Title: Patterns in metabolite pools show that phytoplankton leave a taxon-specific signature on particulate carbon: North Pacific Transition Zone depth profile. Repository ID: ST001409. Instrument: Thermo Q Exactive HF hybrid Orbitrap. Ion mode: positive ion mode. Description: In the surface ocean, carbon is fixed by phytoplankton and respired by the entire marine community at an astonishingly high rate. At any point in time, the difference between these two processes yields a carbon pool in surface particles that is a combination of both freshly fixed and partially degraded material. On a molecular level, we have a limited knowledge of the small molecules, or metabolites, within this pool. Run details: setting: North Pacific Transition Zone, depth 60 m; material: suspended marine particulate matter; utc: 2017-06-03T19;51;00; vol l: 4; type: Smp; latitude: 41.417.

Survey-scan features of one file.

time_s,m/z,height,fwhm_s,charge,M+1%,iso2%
677,543.941,4.0e4,16,-,-,-
677,238.989,3.9e4,15,-,-,-
677,647.884,3.1e4,9,-,-,-
678,135.047,1.7e5,23,-,-,-
678,198.124,1.6e5,9,-,-,-
678,143.067,1.1e5,27,-,-,-
678,217.129,4.8e4,8,-,-,-
678,234.134,4.5e4,17,-,-,-
679,214.107,6.5e4,6,-,-,-
679,154.134,3.5e4,6,-,-,-
680,76.076,2.0e5,20,-,-,-
680,85.077,4.7e4,10,-,-,-
680,180.999,4.2e4,109,-,-,-
680,159.113,3.8e4,39,-,-,-
681,184.108,1.7e5,11,-,-,-
681,250.111,1.1e5,6,-,-,-
681,139.027,5.0e4,5,-,-,-
681,202.992,4.0e4,20,-,-,-
681,384.221,3.9e4,11,-,-,-
681,187.108,3.7e4,121,-,-,-
681,249.185,3.3e4,22,-,-,-
681,132.066,2.7e5,9,-,-,-
682,140.047,1.1e5,9,-,-,-
683,64.016,2.7e5,38,-,-,-
683,93.045,3.2e4,7,-,-,-
684,192.069,3.8e4,6,-,-,-
685,146.092,2.7e5,9,-,-,-
685,110.027,1.7e5,9,-,-,-
685,165.102,5.2e4,97,-,-,-
685,122.060,4.0e4,22,-,-,-
685,162.103,4.0e4,104,-,-,-
685,148.073,3.8e4,8,-,-,-
686,171.076,2.7e5,10,-,-,-
686,102.055,4.3e4,18,-,-,-
686,119.084,4.1e4,131,-,-,-
686,146.118,3.7e4,31,-,-,-
686,155.107,3.1e4,10,-,-,-
687,210.072,1.4e5,9,-,-,-
687,251.099,5.0e4,9,-,-,-
689,151.087,6.8e4,100,-,-,-
689,247.166,6.6e4,37,-,-,-
689,311.068,5.3e4,37,-,-,-
689,332.075,5.0e4,20,-,-,-
689,227.509,3.9e4,43,-,-,-
689,107.061,3.9e4,18,-,-,-
689,108.081,3.9e4,34,-,-,-
689,176.082,3.6e4,16,-,-,-
690,172.116,1.4e5,125,-,-,-
690,241.155,9.9e4,95,-,-,-
690,202.108,7.5e4,9,-,-,-
690,210.087,5.7e4,31,-,-,-
691,183.037,1.6e5,8,-,-,-
691,396.037,3.8e4,27,-,-,-
691,142.123,3.4e4,32,-,-,-
691,135.102,3.3e4,53,-,-,-
691,275.091,2.6e5,154,1,19,20
691,125.082,2.5e5,42,-,-,-
691,115.059,1.1e5,14,-,-,-
691,160.097,6.3e4,92,-,-,-
691,353.207,4.9e4,90,-,-,-
691,279.019,3.9e4,44,-,-,-
691,274.274,3.4e4,20,-,-,-
692,207.073,2.0e5,191,-,-,-
692,213.123,1.6e5,86,-,-,-
692,230.140,7.2e4,89,-,-,-
692,193.134,7.1e4,156,-,-,-
692,124.076,4.6e4,124,-,-,-
692,193.108,4.0e4,23,-,-,-
692,175.087,3.8e4,15,-,-,-
692,246.134,3.7e4,45,-,-,-
693,131.118,1.8e5,149,-,-,-
693,239.139,1.7e5,155,-,-,-
693,196.057,4.5e4,9,-,-,-
693,129.077,4.5e4,70,-,-,-
693,228.123,4.0e4,71,-,-,-
693,126.091,3.8e4,15,-,-,-
694,144.077,1.6e5,10,-,-,-
694,204.123,1.2e5,8,-,-,-
694,111.067,8.3e4,155,-,-,-
694,116.071,7.4e4,32,-,-,-
694,98.060,4.6e4,80,-,-,-
694,192.138,3.3e4,5,-,-,-
695,384.221,4.2e4,57,-,-,-
695,166.086,3.8e4,33,-,-,-
695,252.090,3.7e4,4,-,-,-
695,127.070,3.2e4,85,-,-,-
696,135.047,1.7e5,26,-,-,-
696,282.118,8.9e4,6,-,-,-
696,169.097,4.0e4,27,-,-,-
696,150.112,3.6e4,62,-,-,-
697,296.046,1.3e5,101,-,-,-
697,158.081,4.2e4,23,-,-,-
698,400.244,2.2e5,199,-,-,-
698,194.085,1.8e5,203,-,-,-
698,337.153,9.7e4,10,-,-,-
698,151.070,7.9e4,7,-,-,-
698,564.129,7.6e4,8,-,-,-
698,234.077,7.0e4,34,-,-,-
698,89.042,6.8e4,9,-,-,-
698,418.159,6.4e4,8,-,-,-
698,313.176,6.0e4,100,-,-,-
698,261.026,5.3e4,9,-,-,-
698,376.130,5.2e4,11,-,-,-
698,273.148,4.9e4,32,-,-,-
698,167.154,4.1e4,44,-,-,-
698,134.071,3.9e4,55,-,-,-
698,167.081,3.5e4,114,-,-,-
698,173.128,3.5e4,45,-,-,-
699,102.067,2.8e5,4,-,-,-
699,103.087,2.8e5,4,-,-,-
699,113.071,2.3e5,109,-,-,-
699,127.087,2.1e5,4,-,-,-
699,128.082,2.1e5,7,-,-,-
699,146.092,2.1e5,4,-,-,-
699,138.055,2.0e5,53,-,-,-
699,152.983,1.8e5,4,-,-,-
699,129.066,1.8e5,57,-,-,-
699,89.071,1.7e5,4,-,-,-
699,154.980,1.5e5,4,-,-,-
699,142.097,1.4e5,5,-,-,-
699,145.097,1.3e5,4,-,-,-
699,413.110,1.3e5,9,-,-,-
699,126.022,1.2e5,8,-,-,-
699,154.097,1.2e5,4,-,-,-
699,99.092,1.1e5,5,-,-,-
699,168.113,1.1e5,5,-,-,-
699,138.103,1.1e5,4,-,-,-
699,155.082,9.6e4,62,-,-,-
699,117.102,9.5e4,9,-,-,-
699,116.082,8.5e4,8,-,-,-
699,84.056,8.2e4,14,-,-,-
699,257.149,7.7e4,52,-,-,-
699,102.046,7.6e4,10,-,-,-
699,148.087,6.9e4,79,-,-,-
699,181.108,6.9e4,15,-,-,-
699,85.040,6.3e4,5,-,-,-
699,157.097,6.2e4,32,-,-,-
699,415.107,6.1e4,10,-,-,-
699,141.066,6.1e4,21,-,-,-
699,141.102,5.5e4,9,-,-,-
699,112.076,5.3e4,78,-,-,-
699,140.118,5.0e4,86,-,-,-
699,170.092,4.7e4,35,-,-,-
699,96.056,4.7e4,210,-,-,-
699,180.113,4.6e4,41,-,-,-
699,136.062,4.2e4,35,-,-,-
699,153.102,4.2e4,65,-,-,-
699,360.150,4.2e4,7,-,-,-
699,120.102,4.1e4,9,-,-,-
699,137.082,4.0e4,5,-,-,-
699,355.164,3.9e4,7,-,-,-
699,227.139,3.7e4,22,-,-,-
699,336.326,3.6e4,26,-,-,-
699,191.093,3.6e4,67,-,-,-
699,232.119,3.5e4,122,-,-,-
699,182.129,3.4e4,12,-,-,-
699,164.118,3.2e4,6,-,-,-
700,371.187,2.2e5,9,-,-,-
700,74.061,1.7e5,47,-,-,-
700,216.123,1.1e5,8,-,-,-
700,377.146,9.6e4,9,-,-,-
700,260.034,5.3e4,8,-,-,-
700,145.076,3.3e4,22,-,-,-
701,383.218,1.8e5,154,-,-,-
701,168.077,6.1e4,24,-,-,-
701,253.077,3.7e4,10,-,-,-
701,270.279,3.4e4,71,-,-,-
701,172.181,5.6e4,15,-,-,-
701,170.118,4.5e4,107,-,-,-
701,323.064,4.2e4,9,-,-,-
701,256.263,4.2e4,37,-,-,-
701,219.005,4.1e4,8,-,-,-
701,241.004,4.1e4,83,-,-,-
702,365.207,8.3e4,73,-,-,-
702,148.106,8.1e4,107,-,-,-
702,278.211,6.2e4,112,-,-,-
702,192.138,3.2e4,35,-,-,-
702,105.045,3.2e4,35,-,-,-
703,243.207,3.3e4,19,-,-,-
705,231.134,1.0e5,106,-,-,-
705,340.035,4.5e4,7,-,-,-
705,370.234,4.3e4,89,-,-,-
705,147.977,3.8e4,19,-,-,-
705,175.098,3.6e4,56,-,-,-
705,82.066,3.4e4,28,-,-,-
706,178.123,2.7e5,43,1,11,-
706,72.045,5.1e4,72,-,-,-
707,193.108,3.7e4,11,-,-,-
707,280.002,3.4e4,8,-,-,-
707,587.248,3.2e4,16,-,-,-
708,128.071,5.0e4,22,-,-,-
708,144.102,3.8e4,81,-,-,-
709,87.045,2.1e5,10,-,-,-
709,225.207,8.6e4,154,-,-,-
709,158.154,6.0e4,42,-,-,-
709,91.055,6.0e4,128,-,-,-
709,115.060,4.4e4,11,-,-,-
709,203.036,4.1e4,145,-,-,-
709,116.002,3.2e4,24,-,-,-
709,354.051,3.2e4,6,-,-,-
710,210.072,8.4e4,9,-,-,-
710,115.059,7.8e4,24,-,-,-
710,169.046,5.6e4,120,-,-,-
710,458.882,4.0e4,11,-,-,-
711,135.067,5.2e4,78,-,-,-
711,69.034,3.6e4,7,-,-,-
711,166.086,4.0e4,11,-,-,-
711,416.978,3.4e4,10,-,-,-
711,231.123,3.3e4,42,-,-,-
711,164.611,3.1e4,10,-,-,-
711,205.108,3.1e4,15,-,-,-
713,107.061,3.8e4,65,-,-,-
713,239.985,3.5e4,15,-,-,-
714,224.128,1.2e5,652,-,-,-
714,178.097,3.6e4,77,-,-,-
714,85.040,3.5e4,13,-,-,-
714,280.999,3.2e4,16,-,-,-
715,266.123,4.2e4,12,-,-,-
715,648.885,3.6e4,5,-,-,-
717,664.116,3.4e4,11,-,-,-
719,148.060,2.7e5,8,-,-,-
719,311.068,3.2e4,5,-,-,-
720,221.088,1.9e5,8,-,-,-
720,239.053,6.1e4,7,-,-,-
720,326.032,4.6e4,6,-,-,-
720,190.050,4.2e4,38,-,-,-
720,288.084,3.6e4,5,-,-,-
720,136.076,3.1e4,25,-,-,-
721,238.052,1.9e5,9,-,-,-
721,216.063,7.2e4,10,-,-,-
721,242.223,7.1e4,26,-,-,-
721,240.050,5.5e4,10,-,-,-
721,91.095,3.8e4,25,-,-,-
721,177.055,3.6e4,90,-,-,-
721,502.915,3.3e4,16,-,-,-
722,514.946,4.4e4,6,-,-,-
725,82.053,4.4e4,110,-,-,-
726,139.050,4.1e4,18,-,-,-
726,279.019,3.6e4,57,-,-,-
727,142.086,6.4e4,123,-,-,-
727,145.001,4.1e4,6,-,-,-
728,145.061,8.5e4,16,-,-,-
728,587.248,3.9e4,8,-,-,-
728,244.018,3.6e4,21,-,-,-
728,190.957,3.2e4,17,-,-,-
729,135.047,1.5e5,17,-,-,-
729,180.054,4.8e4,200,-,-,-
729,456.884,4.5e4,24,-,-,-
729,280.002,3.7e4,30,-,-,-
730,176.103,7.0e4,10,-,-,-
731,159.077,5.7e4,11,-,-,-
731,136.062,4.5e4,42,-,-,-
731,130.134,3.8e4,52,-,-,-
731,333.081,3.3e4,17,-,-,-
731,279.159,5.4e4,38,-,-,-
731,158.027,3.5e4,85,-,-,-
732,411.066,4.0e4,12,-,-,-
732,227.511,3.7e4,9,-,-,-
732,256.263,3.3e4,35,-,-,-
733,416.051,1.1e5,13,-,-,-
733,182.077,5.9e4,25,-,-,-
733,195.121,4.7e4,24,-,-,-
733,95.086,4.4e4,72,-,-,-
733,280.999,3.3e4,22,-,-,-
733,152.071,3.2e4,56,-,-,-
734,266.106,4.6e4,5,-,-,-
734,122.097,4.2e4,31,-,-,-
734,396.037,3.8e4,17,-,-,-
734,108.081,3.4e4,25,-,-,-
734,147.977,3.4e4,28,-,-,-
736,115.060,8.5e4,16,-,-,-
736,193.109,3.7e4,40,-,-,-
736,417.053,3.5e4,12,-,-,-
736,626.909,3.3e4,19,-,-,-
737,146.129,5.3e4,95,-,-,-
737,416.978,5.2e4,5,-,-,-
737,162.112,4.5e4,74,-,-,-
737,710.880,3.3e4,9,-,-,-
738,138.027,2.2e5,202,-,-,-
738,135.047,1.4e5,11,-,-,-
738,350.017,3.9e4,70,-,-,-
738,117.102,3.2e4,12,-,-,-
739,401.247,4.6e4,30,-,-,-
739,190.050,4.3e4,44,-,-,-
739,285.145,4.1e4,12,-,-,-
739,166.086,4.0e4,16,-,-,-
739,458.883,3.9e4,21,-,-,-
739,114.055,3.3e4,65,-,-,-
740,115.059,7.7e4,10,-,-,-
740,259.030,7.2e4,8,-,-,-
740,85.040,3.5e4,45,-,-,-
741,454.960,4.2e4,89,-,-,-
742,167.061,6.5e4,102,-,-,-
743,134.118,3.9e4,171,-,-,-
743,144.004,3.4e4,36,-,-,-
744,132.066,3.1e4,11,-,-,-
745,211.056,1.7e5,8,-,-,-
745,123.092,7.3e4,25,-,-,-
745,278.080,4.8e4,9,-,-,-
745,229.067,4.5e4,6,-,-,-
745,85.048,3.8e4,6,-,-,-
746,102.055,2.8e5,8,-,-,-
746,171.076,1.3e5,8,-,-,-
746,292.063,9.7e4,7,-,-,-
746,157.170,8.1e4,37,-,-,-
746,357.026,7.6e4,8,-,-,-
746,195.088,4.4e4,146,-,-,-
746,208.039,3.4e4,12,-,-,-
746,82.066,3.4e4,22,-,-,-
747,206.078,6.5e4,6,-,-,-
747,350.053,3.5e4,6,-,-,-
748,74.061,1.9e5,155,-,-,-
749,112.051,8.7e4,76,-,-,-
749,165.051,8.0e4,182,-,-,-
749,336.053,4.6e4,7,-,-,-
749,198.124,4.1e4,44,-,-,-
749,377.146,4.0e4,5,-,-,-
749,284.295,3.8e4,74,-,-,-
749,142.010,3.6e4,49,-,-,-
750,413.110,7.6e4,10,-,-,-
750,417.156,6.0e4,11,-,-,-
750,371.187,4.2e4,8,-,-,-
750,180.113,3.9e4,95,-,-,-
750,91.030,3.7e4,105,-,-,-
751,202.108,3.8e4,12,-,-,-
751,163.526,4.0e4,63,-,-,-
751,108.081,3.4e4,37,-,-,-
751,169.097,3.3e4,28,-,-,-
752,164.611,3.7e4,45,-,-,-
752,188.958,3.4e4,6,-,-,-
752,227.511,3.3e4,19,-,-,-
754,115.060,4.8e4,12,-,-,-
754,189.113,4.8e4,147,-,-,-
754,144.066,4.2e4,9,-,-,-
754,145.001,3.7e4,8,-,-,-
754,416.978,3.5e4,32,-,-,-
755,236.113,5.0e4,9,-,-,-
755,415.981,3.4e4,50,-,-,-
755,209.070,3.4e4,15,-,-,-
756,162.076,1.4e5,8,-,-,-
756,167.050,4.0e4,14,-,-,-
756,233.980,3.2e4,14,-,-,-
757,542.941,9.4e4,141,-,-,-
758,191.093,3.2e4,102,-,-,-
758,395.008,3.1e4,39,-,-,-
759,140.067,9.5e4,202,-,-,-
761,587.248,5.6e4,63,-,-,-
761,115.050,3.2e4,19,-,-,-
761,105.043,1.1e5,116,-,-,-
761,85.085,4.6e4,128,-,-,-
761,127.070,3.5e4,9,-,-,-
761,270.279,3.2e4,15,-,-,-
763,265.080,4.1e4,21,-,-,-
764,197.041,5.0e4,8,-,-,-
764,88.040,5.0e4,8,-,-,-
764,712.879,3.2e4,19,-,-,-
765,499.952,4.9e4,22,-,-,-
765,208.074,4.2e4,7,-,-,-
765,227.507,4.1e4,42,-,-,-
765,100.051,3.6e4,11,-,-,-
765,169.097,3.5e4,14,-,-,-
765,140.025,3.4e4,169,-,-,-
765,333.081,3.2e4,26,-,-,-
766,238.067,7.4e4,9,-,-,-
766,106.038,4.5e4,155,-,-,-
766,502.915,4.1e4,40,-,-,-
766,144.052,3.7e4,197,-,-,-
766,134.071,3.5e4,67,-,-,-
766,162.112,3.4e4,11,-,-,-
766,145.076,3.2e4,71,-,-,-
768,152.036,1.6e5,200,-,-,-
769,437.997,1.8e5,173,-,-,-
769,115.059,9.6e4,23,-,-,-
769,501.914,5.9e4,22,-,-,-
769,217.107,5.3e4,70,-,-,-
769,181.048,3.6e4,7,-,-,-
769,176.067,3.1e4,7,-,-,-
771,95.086,4.0e4,131,-,-,-
772,115.095,4.3e4,116,-,-,-
773,288.974,3.3e4,25,-,-,-
774,187.144,9.3e4,132,-,-,-
774,183.073,5.8e4,128,-,-,-
774,91.030,3.5e4,18,-,-,-
775,143.011,7.0e4,99,-,-,-
777,544.939,5.9e4,125,-,-,-
777,184.057,3.6e4,36,-,-,-
777,144.004,3.2e4,15,-,-,-
779,114.066,3.3e4,24,-,-,-
780,185.026,6.8e4,170,-,-,-
780,138.091,3.2e4,53,-,-,-
781,314.997,2.7e5,181,-,-,-
781,85.040,3.1e4,22,-,-,-
781,142.123,3.1e4,17,-,-,-
782,396.970,1.2e5,119,-,-,-
782,202.040,5.4e4,68,-,-,-
782,480.940,3.3e4,13,-,-,-
783,280.002,4.1e4,77,-,-,-
784,95.049,3.8e4,24,-,-,-
784,111.039,3.5e4,14,-,-,-
784,166.086,3.3e4,12,-,-,-
